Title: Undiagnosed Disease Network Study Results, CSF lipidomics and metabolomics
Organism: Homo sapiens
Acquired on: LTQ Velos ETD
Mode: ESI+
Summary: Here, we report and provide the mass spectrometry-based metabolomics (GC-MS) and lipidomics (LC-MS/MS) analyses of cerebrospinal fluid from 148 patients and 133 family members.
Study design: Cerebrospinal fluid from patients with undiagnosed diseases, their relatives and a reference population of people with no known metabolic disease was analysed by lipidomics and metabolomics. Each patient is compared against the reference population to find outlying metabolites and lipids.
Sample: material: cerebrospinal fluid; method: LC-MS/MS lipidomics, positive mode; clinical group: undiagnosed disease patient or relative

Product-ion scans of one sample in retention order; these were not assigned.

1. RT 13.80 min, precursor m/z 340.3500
strong (>30%): 305.2999 323.3183
medium (5-30%): 304.3457 322.3475
weak (<5%): 150.0862 227.2580 241.2599 270.2799 284.2694 303.3506

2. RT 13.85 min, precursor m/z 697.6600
strong (>30%): 359.3427 360.2060 361.1820 637.2875 679.4821 680.4431
medium (5-30%): 567.3065 613.0955 616.3273 638.5910

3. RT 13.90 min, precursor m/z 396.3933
strong (>30%): 354.2406 360.2765 376.3255 378.3510 379.2713
medium (5-30%): 186.0154 200.1078 284.1516 310.8695 312.2232

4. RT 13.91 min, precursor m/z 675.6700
strong (>30%): 321.3148 338.3404
medium (5-30%): 105.0656 159.9445 182.1534 184.0737 303.3072 376.7175 538.7365 631.7814

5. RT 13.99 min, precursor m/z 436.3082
strong (>30%): 376.2879 436.3091
medium (5-30%): 394.2988
weak (<5%): 98.9750

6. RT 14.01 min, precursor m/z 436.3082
strong (>30%): 376.2946
medium (5-30%): 377.2480 394.2060 418.3262
weak (<5%): 324.2594 378.2315 379.2206 391.3866 401.2423 419.3762

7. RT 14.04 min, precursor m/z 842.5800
strong (>30%): 422.3492 570.4084 642.3200 664.0009 728.9272 776.3124 779.2618 790.2928 806.6183 823.8323

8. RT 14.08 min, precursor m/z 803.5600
strong (>30%): 219.0783 220.0805
medium (5-30%): 203.0565 204.0293 221.0898 730.3130 785.7515 786.4247
weak (<5%): 729.4427 784.6818

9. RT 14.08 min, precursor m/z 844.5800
strong (>30%): 788.4229
medium (5-30%): 264.3253 413.2750 626.1921 644.3353 732.3828 741.1750 766.5362 787.3596 826.6535

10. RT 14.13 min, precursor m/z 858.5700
strong (>30%): 422.0977 640.1599 713.4712
medium (5-30%): 360.7586 604.2662 722.1888 822.4261 839.4695 840.3444 841.2977

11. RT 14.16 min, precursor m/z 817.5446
strong (>30%): 219.1187 688.3448 744.3127
medium (5-30%): 203.0949 526.1849 576.1942 632.2881 687.6105
weak (<5%): 470.1756 742.4244

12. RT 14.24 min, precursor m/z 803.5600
strong (>30%): 219.1741 220.1775
medium (5-30%): 221.1809
weak (<5%): 121.0925 191.8563 327.9156 374.3438 657.6799 781.8604 798.7645

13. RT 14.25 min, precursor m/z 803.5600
strong (>30%): 219.1393 220.1347 786.4384
medium (5-30%): 203.1521 221.1205 730.4278 785.6808
weak (<5%): 204.1768 729.6071 784.8057

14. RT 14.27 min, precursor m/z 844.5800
strong (>30%): 419.3286 561.3730 621.2608 653.2718 703.0433 760.0137 785.5854 787.1391 788.4154 826.7220

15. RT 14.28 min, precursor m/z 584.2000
strong (>30%): 237.0793 238.0797 239.0757
medium (5-30%): 313.0953
weak (<5%): 163.0604 311.0982 312.0985 357.0660

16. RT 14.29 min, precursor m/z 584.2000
strong (>30%): 535.0763
medium (5-30%): 237.0765 238.1225 239.0953 373.1679
weak (<5%): 311.0933 313.1024 371.1185 372.1711 533.6273

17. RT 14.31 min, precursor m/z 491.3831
strong (>30%): 431.1695 473.2389 482.9082
medium (5-30%): 370.9465 388.4511 403.1043 417.3359 433.2244 435.1490 474.2725

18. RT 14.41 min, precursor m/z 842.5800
strong (>30%): 657.5969 707.1932 757.2746 758.1443 760.3046 768.1842 782.3873 783.5549 823.9578 824.6345

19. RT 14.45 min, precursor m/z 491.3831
strong (>30%): 473.1564 474.1564 483.0989
medium (5-30%): 335.3297 371.2038 403.1631 405.9131 417.3633 431.3203 433.5102

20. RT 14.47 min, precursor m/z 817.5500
strong (>30%): 219.1064 744.5020
medium (5-30%): 203.0769 576.1650 632.1423 687.7623 688.3955 743.8359 800.5356
weak (<5%): 742.8516

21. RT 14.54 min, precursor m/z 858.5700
strong (>30%): 728.6677 773.1899 774.2339 795.2123 800.3705 814.6113 822.2963 840.2863 841.5688 850.0439

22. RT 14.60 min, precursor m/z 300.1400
strong (>30%): 240.1248 282.2425 283.1849
medium (5-30%): 97.0599 119.0217 140.0041 150.0426 164.0743 252.1906 267.3098

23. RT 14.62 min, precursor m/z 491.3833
strong (>30%): 142.9476 371.1626
medium (5-30%): 109.1007 164.9202 216.8529 297.6951 372.1651 379.8726 397.9835 438.0555

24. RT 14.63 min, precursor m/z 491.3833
strong (>30%): 473.1905 482.6795
medium (5-30%): 371.2327 403.2282 406.0205 431.2099 433.1407 455.3451 474.2692 483.4066

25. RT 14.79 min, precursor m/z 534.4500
strong (>30%): 371.1671 447.4042 516.3768 517.2531 534.4456
medium (5-30%): 449.1168 474.5674 475.3109 476.3716 492.3643

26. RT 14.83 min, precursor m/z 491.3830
strong (>30%): 164.9202 371.1629
medium (5-30%): 105.0247 109.1007 133.0867 142.9480 265.9896 357.1475 372.1706 465.4348

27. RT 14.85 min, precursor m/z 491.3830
strong (>30%): 473.2542 482.8972
medium (5-30%): 371.1793 403.2224 405.7924 431.2660 433.1575 445.2632 455.3096 474.2784

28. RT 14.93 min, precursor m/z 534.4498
strong (>30%): 447.2515 516.3631
medium (5-30%): 345.0858 371.0517 403.1619 474.3180 475.4107 476.3802 492.4044 517.2761

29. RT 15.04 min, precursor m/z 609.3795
strong (>30%): 419.1970 475.2924 553.2208 591.2487 592.5255
medium (5-30%): 489.2316 515.3790 535.3506 549.2354 551.5355

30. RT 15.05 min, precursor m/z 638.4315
strong (>30%): 548.4816
medium (5-30%): 547.6523 551.2546 582.4384 606.6254 620.3972 629.6545
weak (<5%): 508.2827 553.2968 578.3267

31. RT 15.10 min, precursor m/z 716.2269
strong (>30%): 237.0791 341.0171 355.0695 359.0285
medium (5-30%): 223.0634 266.9989 281.0508 285.0095 299.0613 429.0889

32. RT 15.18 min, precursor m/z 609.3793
strong (>30%): 355.2008 419.1566 549.4071 591.4922 592.4980
medium (5-30%): 470.3777 479.3065 525.1938 535.3350 551.4042

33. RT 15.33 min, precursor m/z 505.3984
strong (>30%): 249.1708 445.4214 460.8298 487.2905 497.0351
medium (5-30%): 239.1846 355.9679 375.3797 417.2278 469.7560

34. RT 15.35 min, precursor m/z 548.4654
strong (>30%): 345.1367 363.1476
medium (5-30%): 204.9796 215.1320 319.1574 346.1414 347.1411 349.1303
weak (<5%): 364.1465 367.1368

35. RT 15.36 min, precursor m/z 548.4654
strong (>30%): 345.1083 530.4372
medium (5-30%): 346.1852 348.1657 349.1342 363.0363 408.0493 488.2133 489.3757 531.3246

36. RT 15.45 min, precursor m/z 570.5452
strong (>30%): 225.1183 272.2530
medium (5-30%): 123.0383 135.0076 149.0265 254.2406 328.2580 496.4750
weak (<5%): 137.0215 207.1106

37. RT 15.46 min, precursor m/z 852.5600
strong (>30%): 282.9621 570.4963 592.5037
medium (5-30%): 610.3908
weak (<5%): 202.9821 264.9435 284.1564 401.1232 581.2101

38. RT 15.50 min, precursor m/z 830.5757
strong (>30%): 570.5146 645.3113 685.3644 812.5063
medium (5-30%): 541.2212 674.5681 687.0923 730.4907 784.5265 813.6440

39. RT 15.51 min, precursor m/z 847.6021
strong (>30%): 454.3289 472.3687 565.3841 717.0797 717.7078 787.6503 804.0872 821.0815 829.8659 830.6783

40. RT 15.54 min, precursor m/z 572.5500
strong (>30%): 225.1734 226.2183 272.2920 273.2832
medium (5-30%): 135.0072 254.2873 255.2690 328.3077 329.3158 497.5029

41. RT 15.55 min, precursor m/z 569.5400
strong (>30%): 225.1075 272.1911
medium (5-30%): 123.0434 135.0419 254.2867 328.3058 496.4410
weak (<5%): 137.1001 149.0487 163.0875

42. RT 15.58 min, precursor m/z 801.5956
strong (>30%): 635.4249 636.4022
medium (5-30%): 184.0263 523.2324 592.3398 607.4006 634.4219 652.3861 755.5693
weak (<5%): 606.5718

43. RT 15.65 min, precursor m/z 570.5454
strong (>30%): 225.1464 272.3022 515.2535
medium (5-30%): 123.0971 135.0263 137.0459 254.2770 273.2915 328.3170 496.4926

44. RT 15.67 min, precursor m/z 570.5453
strong (>30%): 225.2036 272.2644 514.1976
medium (5-30%): 134.9902 254.2599 328.3023 458.1127 496.5359 513.2022 515.2496

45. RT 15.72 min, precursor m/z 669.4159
strong (>30%): 611.3486 613.3243 669.4074
medium (5-30%): 548.1884 557.1998 564.6328 612.6536 632.2910 651.6432 652.5121

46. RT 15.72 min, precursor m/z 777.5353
strong (>30%): 207.9982 570.5477
medium (5-30%): 120.9661 592.5292
weak (<5%): 110.0212 225.2215 272.2968 401.2065 448.2822 690.5056

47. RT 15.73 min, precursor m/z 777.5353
strong (>30%): 207.9847 570.5493 592.5342 679.5645 690.5090
medium (5-30%): 461.2661 610.5084
weak (<5%): 535.2989 569.6108 689.5774

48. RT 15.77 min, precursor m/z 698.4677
strong (>30%): 611.2430
medium (5-30%): 680.5134 681.4326
weak (<5%): 293.2100 308.1556 583.2751 612.3969 639.4245 642.3411 650.3291

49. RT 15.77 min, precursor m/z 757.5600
strong (>30%): 572.5532
medium (5-30%): 570.5468 571.5490
weak (<5%): 95.0852 135.1163 225.2206 226.2245 272.2955 273.2989 360.3301

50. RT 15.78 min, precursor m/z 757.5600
strong (>30%): 572.5468
medium (5-30%): 570.5386 571.6240

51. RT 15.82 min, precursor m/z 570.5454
strong (>30%): 225.0999 272.1796
medium (5-30%): 134.9688 148.9410 207.1773 254.1977 328.2467 496.4972 514.2737
weak (<5%): 123.0671

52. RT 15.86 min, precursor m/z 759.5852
strong (>30%): 504.3076 570.5803 572.6767 574.6533 741.7593
medium (5-30%): 281.2924 341.1370 429.1734 503.3385 740.6370

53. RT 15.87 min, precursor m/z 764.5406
strong (>30%): 194.9614 570.5486 592.5200
medium (5-30%): 610.5018
weak (<5%): 176.9688 448.2788 493.2184 522.3302 569.6443 591.5933

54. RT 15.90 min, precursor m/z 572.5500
strong (>30%): 225.1653 226.1536 272.2444 273.2445
medium (5-30%): 135.0140 254.2463 255.2549 328.2584 329.2789 497.4601

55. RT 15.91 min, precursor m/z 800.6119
strong (>30%): 231.1477 570.5659 712.5720 743.5737 744.4115
medium (5-30%): 511.1921 582.2593 646.4716 713.4486 782.5237

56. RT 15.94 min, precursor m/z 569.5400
strong (>30%): 225.1469 272.2435
medium (5-30%): 123.0973 135.0367 137.0739 149.1931 163.0194 496.5889
weak (<5%): 151.1735 158.1947

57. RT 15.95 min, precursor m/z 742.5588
strong (>30%): 570.4352
medium (5-30%): 260.0850 346.2014 500.3127 524.1908 600.3851 684.2897 707.4305 724.4495 725.4322

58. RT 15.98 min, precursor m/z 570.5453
strong (>30%): 225.1161 272.2331
medium (5-30%): 135.0002 149.0748 207.1092 226.1134 254.2081 273.2196 328.2496 496.3801

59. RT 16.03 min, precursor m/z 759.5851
strong (>30%): 453.2757 570.5772 572.5082 574.4464 576.2317 593.3613 594.3849 685.5139 741.6231 742.5036

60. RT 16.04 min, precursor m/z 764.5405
strong (>30%): 194.9634 570.4949 592.5237
medium (5-30%): 610.5339
weak (<5%): 177.0373 448.2677 493.2388 522.2902 591.5448 746.4391

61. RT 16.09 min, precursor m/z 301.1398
strong (>30%): 240.2806 301.1427
medium (5-30%): 283.1158
weak (<5%): 112.9862 189.1155 197.1478 241.2081 243.1703 245.1860 284.0985

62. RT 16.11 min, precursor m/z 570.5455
strong (>30%): 225.1640 272.3011 570.5520
medium (5-30%): 135.0500 149.1414 254.2730 328.3622 496.5201
weak (<5%): 123.1101 137.0940

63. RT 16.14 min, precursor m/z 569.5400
strong (>30%): 225.1385 272.2627
medium (5-30%): 123.0138 134.9592 137.0361 149.0520 254.2560 271.2751 328.2763 496.4710

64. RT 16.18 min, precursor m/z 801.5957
strong (>30%): 183.9889 523.2751 607.3641 636.3723 652.3649 755.5098
medium (5-30%): 222.0098 592.3190 606.4699 635.3945

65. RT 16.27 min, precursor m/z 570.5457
strong (>30%): 225.1111 272.2399
medium (5-30%): 123.0215 135.0062 149.0261 254.2016 271.2931 328.2509 496.3962 553.3257

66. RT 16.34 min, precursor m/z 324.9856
strong (>30%): 307.2363
medium (5-30%): 110.9890 122.9970 237.1161 265.1262 279.1959 289.2481 293.2393 306.3224 308.2534

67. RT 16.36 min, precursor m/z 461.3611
strong (>30%): 85.0485 99.0353 141.0034 155.0368 289.0320 303.1584 307.1270
medium (5-30%): 113.0376 148.9754 321.1795

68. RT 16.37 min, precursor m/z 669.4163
strong (>30%): 611.2874
medium (5-30%): 461.3049 539.2713 571.6397 608.9304 613.2516 651.7800 652.7093 659.3096
weak (<5%): 612.4261

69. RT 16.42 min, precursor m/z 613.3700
strong (>30%): 500.2428 501.2456
medium (5-30%): 444.1800 445.1829 499.2370 556.3051 557.3083
weak (<5%): 443.1760 613.3752

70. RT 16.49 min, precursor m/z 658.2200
strong (>30%): 237.0792 239.0757
medium (5-30%): 163.0604 238.0798
weak (<5%): 165.0571 181.0708 223.0641 311.0975 312.0989 313.0957

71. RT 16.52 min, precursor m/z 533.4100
strong (>30%): 346.1815 347.1850 515.3391
medium (5-30%): 273.1398 274.1814 275.1729 292.1599 293.1510 345.1936 514.4070

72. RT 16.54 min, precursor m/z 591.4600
strong (>30%): 533.3337
medium (5-30%): 531.3038 532.4009 535.3569 572.5051 573.5159 574.5008
weak (<5%): 309.1589 459.3648 547.0538

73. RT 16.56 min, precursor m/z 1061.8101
strong (>30%): 653.4462 723.6073 925.9846 999.8394 1013.5577 1044.2920
medium (5-30%): 295.1025 611.9618 1001.9120 1032.5414

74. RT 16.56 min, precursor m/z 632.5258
strong (>30%): 102.1274
medium (5-30%): 329.1449 401.1660
weak (<5%): 160.9578 297.1743 311.1354 351.1822 392.1420 402.1653

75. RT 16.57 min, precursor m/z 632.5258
strong (>30%): 329.1625 392.1257 401.1155 531.3798
medium (5-30%): 330.1590 391.2870 393.0998 402.1886 614.6263 615.5308

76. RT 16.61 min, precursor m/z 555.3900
strong (>30%): 313.1802 314.1838 315.1756 555.3921
medium (5-30%): 263.1977 499.2368
weak (<5%): 148.0569 264.2024 265.2016 394.7320

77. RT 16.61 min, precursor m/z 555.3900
strong (>30%): 313.1264 314.1581 315.1111
medium (5-30%): 316.1244
weak (<5%): 499.2872

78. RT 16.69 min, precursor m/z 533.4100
strong (>30%): 275.0972 346.1270 347.1323 515.2634
medium (5-30%): 111.0411 273.1937 274.1115 292.1730 293.1553 345.1087

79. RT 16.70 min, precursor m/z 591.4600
strong (>30%): 533.4131 573.4321 574.4193
medium (5-30%): 385.2040 505.8391 531.3082 532.3595 535.1678 555.4048 572.7136

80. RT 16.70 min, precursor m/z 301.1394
strong (>30%): 240.2355
medium (5-30%): 227.1637 241.2134 245.0139 283.1613 284.2115
weak (<5%): 113.0024 125.0402 173.1813 213.0751

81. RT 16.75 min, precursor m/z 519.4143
strong (>30%): 501.3546
medium (5-30%): 431.3321 437.1880 445.1641 459.2473 461.3107 473.3512 477.0142 483.5663 502.2944

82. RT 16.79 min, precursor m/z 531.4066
strong (>30%): 273.0790 291.0544 345.0889 513.2322
medium (5-30%): 110.9925
weak (<5%): 97.0735 122.8809 125.0033 166.9760 185.0494

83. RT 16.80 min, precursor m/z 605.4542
strong (>30%): 545.4653 549.2578 587.3137 605.4607
medium (5-30%): 265.2613 306.9390 517.4423 547.4127 588.3953 596.8198

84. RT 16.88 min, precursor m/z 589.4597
strong (>30%): 531.3668 571.5253
medium (5-30%): 501.4152 504.1280 505.1699 513.5225 529.2157 553.6197 570.8933 572.3519

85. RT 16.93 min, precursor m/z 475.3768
strong (>30%): 85.0533 99.0027 141.0365 155.0310 289.0181 303.1025 307.1075 321.1158 335.1812 419.2122

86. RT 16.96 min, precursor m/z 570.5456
strong (>30%): 225.1578 272.2731
medium (5-30%): 121.1284 134.9827 149.0823 254.2642 328.3118 371.2140 496.4900 553.4110

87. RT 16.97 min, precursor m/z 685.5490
strong (>30%): 570.4966
medium (5-30%): 667.4493 668.4872
weak (<5%): 379.2563 426.3570

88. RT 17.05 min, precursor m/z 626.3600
strong (>30%): 226.9500
medium (5-30%): 102.9845 180.9621 254.9438 272.9554 339.0738
weak (<5%): 122.9566 283.2612 328.8331 371.1639

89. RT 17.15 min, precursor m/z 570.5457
strong (>30%): 225.1206 272.2215
medium (5-30%): 123.0249 135.0067 148.9923 254.2009 271.2226 328.2345 496.3542 553.3251

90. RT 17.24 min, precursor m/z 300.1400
strong (>30%): 283.1452
medium (5-30%): 97.9822 200.1629 208.0851 240.1491 241.1718 242.1364 245.1040 259.0954 282.1490

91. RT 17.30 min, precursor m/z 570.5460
strong (>30%): 225.0763 272.1961
medium (5-30%): 134.9994 148.9860 254.1856 271.2207 328.2504 371.1667 496.2649 553.3158

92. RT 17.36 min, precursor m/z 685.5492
strong (>30%): 570.4717
medium (5-30%): 667.8597 668.4786
weak (<5%): 430.0396 555.2932 600.0791 622.9643 627.3192 656.3929 667.0389

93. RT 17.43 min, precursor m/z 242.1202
strong (>30%): 182.0588 224.1136
medium (5-30%): 153.0728 164.1696 169.0158 182.9823 196.0508 197.0956 206.2100 225.0787

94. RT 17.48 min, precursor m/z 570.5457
strong (>30%): 225.1023 272.2050 553.3478
medium (5-30%): 135.0557 254.3115 328.2547 371.2059 496.4724 514.3270 552.3323

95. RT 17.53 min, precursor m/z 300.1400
strong (>30%): 240.1672 264.1969 282.1960 283.1925
medium (5-30%): 135.0860 152.0843 168.0611 179.1055 241.1113 242.2614

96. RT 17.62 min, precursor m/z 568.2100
strong (>30%): 237.0437 238.0711 239.0557
medium (5-30%): 311.0640 312.1291 313.1004 327.2329 387.0814 447.0813
weak (<5%): 551.2941

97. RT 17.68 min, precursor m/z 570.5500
strong (>30%): 225.1328 239.0829 272.2615 553.3497
medium (5-30%): 237.0663 254.2478 328.3413 371.3293 496.5330 552.4672

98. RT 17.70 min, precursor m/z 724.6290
strong (>30%): 184.0634
medium (5-30%): 666.3149 706.4792 707.4929
weak (<5%): 185.2263 637.5737 639.2380 640.1097 664.2445 665.1351

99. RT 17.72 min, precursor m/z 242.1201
strong (>30%): 182.0857 224.1071
medium (5-30%): 126.1652 172.1513 183.1223 196.1353 199.9757 201.0978 206.2285 225.1568

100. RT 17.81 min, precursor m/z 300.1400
strong (>30%): 240.0414 282.2330 283.1614
medium (5-30%): 82.0873 140.1362 158.9933 197.0019 226.2673 244.8758 258.2123

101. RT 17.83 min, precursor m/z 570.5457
strong (>30%): 225.1672 272.2900 553.3584
medium (5-30%): 134.9512 254.2830 271.3118 328.3869 371.2045 496.5288 552.4647

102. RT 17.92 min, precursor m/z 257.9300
strong (>30%): 240.2627 241.2573
medium (5-30%): 103.1098 146.9213 161.1930 171.1505 171.9237 197.9232 210.9553 216.0941

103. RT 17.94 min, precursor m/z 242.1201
strong (>30%): 182.0242 224.1661 225.1265
medium (5-30%): 156.9433 183.0651 184.2181 196.1193 199.1262 200.0555 207.0841

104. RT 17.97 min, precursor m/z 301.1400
strong (>30%): 240.2054
medium (5-30%): 131.0170 155.0617 203.1539 211.2206 245.0587 255.3041 257.0362 283.3512 284.2966

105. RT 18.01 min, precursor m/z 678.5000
strong (>30%): 537.4780
medium (5-30%): 535.4709 536.4748
weak (<5%): 95.0852 97.1009 109.1009 121.1010 209.1899 210.1935 254.2561

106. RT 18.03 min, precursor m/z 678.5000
strong (>30%): 537.4260
medium (5-30%): 535.4721 536.5100
weak (<5%): 661.4205

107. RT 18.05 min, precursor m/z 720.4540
strong (>30%): 385.1837 450.1819 494.2335 677.4008
medium (5-30%): 167.9222 428.1857 429.2379 451.2061 678.4292 702.6347

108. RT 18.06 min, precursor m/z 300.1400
strong (>30%): 240.1786 282.2858 283.2419
medium (5-30%): 156.2042 199.1116 221.2709 241.2215 254.1758 264.1502 285.1458

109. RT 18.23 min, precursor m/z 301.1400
strong (>30%): 240.1579 301.1387
medium (5-30%): 245.1382 259.0987 283.0637
weak (<5%): 144.9493 237.9684 241.0406 243.1323 255.1463

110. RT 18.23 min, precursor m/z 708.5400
strong (>30%): 184.0732
medium (5-30%): 185.0768 186.0776
weak (<5%): 124.9999

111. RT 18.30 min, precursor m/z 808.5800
strong (>30%): 183.9665 726.4926
medium (5-30%): 185.0081 186.0111 725.5225 790.5430
weak (<5%): 451.2943 580.3807 749.4422 789.5269

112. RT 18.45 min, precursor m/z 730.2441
strong (>30%): 681.0847
medium (5-30%): 236.9757 680.4139
weak (<5%): 310.9914 355.0511 371.0513 385.0826 445.0005 459.0381

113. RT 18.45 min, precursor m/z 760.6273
strong (>30%): 577.5626 701.5562
medium (5-30%): 146.9819 578.5665 702.5598 760.6293
weak (<5%): 537.5710 555.5817

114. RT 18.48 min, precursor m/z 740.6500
strong (>30%): 184.0120
medium (5-30%): 185.0431 186.0132 722.5837

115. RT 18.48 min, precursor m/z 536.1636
strong (>30%): 149.0448 281.0511 299.0615 415.0367
medium (5-30%): 147.0656 221.0843 223.0636 326.9656 341.0175 344.9763

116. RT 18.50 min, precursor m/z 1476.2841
strong (>30%): 738.6492 921.6357
medium (5-30%): 737.7765 739.6082 922.6367
weak (<5%): 720.6978 752.6877 920.3856

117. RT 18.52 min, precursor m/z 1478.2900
strong (>30%): 738.6395 739.6699 740.6632 922.7325 923.7089
medium (5-30%): 921.7335
weak (<5%): 721.6609 753.6921 754.7914 921.0774

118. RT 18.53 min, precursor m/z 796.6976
strong (>30%): 558.3185 613.5499 737.3845 738.7205 766.3240
medium (5-30%): 482.4573 672.5592 704.0565 767.2239 778.5410
